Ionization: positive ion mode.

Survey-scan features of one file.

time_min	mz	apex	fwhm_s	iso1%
0.06	117.936	1.7e1	5	-
0.08	112.954	1.0e1	3	-
0.10	159.965	1.5e1	3	-
0.10	101.965	5.1e0	6	-
0.12	157.036	3.0e0	2	-
0.14	137.963	5.1e0	5	-
0.14	259.885	3.0e0	3	-
0.14	239.879	2.0e0	4	-
0.14	118.945	9.1e0	4	-
0.15	112.960	1.4e1	3	-
0.15	146.939	6.5e0	3	-
0.15	260.879	3.0e0	5	-
0.17	156.971	7.1e0	3	-
0.17	111.025	7.1e0	8	-
0.17	103.958	3.0e0	7	-
0.17	106.996	3.0e0	3	-
0.18	281.051	4.1e0	4	-
0.18	114.075	3.0e0	4	-
0.19	145.932	3.5e1	17	-
0.19	114.974	1.1e1	3	-
0.20	186.955	2.9e1	4	-
0.21	236.946	7.1e0	5	-
0.21	146.941	5.1e0	5	-
0.22	142.959	1.1e1	4	-
0.22	101.969	6.4e0	2	-
0.24	262.866	7.5e0	4	-
0.24	139.026	5.1e0	3	-
0.25	149.948	6.7e0	3	-
0.25	143.960	3.3e1	7	-
0.25	100.511	4.2e0	7	-
0.28	142.964	1.4e1	4	-
0.28	297.093	7.1e0	5	-
0.29	135.950	1.5e1	6	-
0.29	156.972	9.1e0	4	-
0.29	100.974	3.0e0	6	-
0.30	139.960	1.5e1	5	-
0.30	118.946	1.2e1	6	-
0.31	186.960	3.7e1	7	-
0.32	117.937	2.4e1	18	-
0.32	114.973	1.3e1	4	-
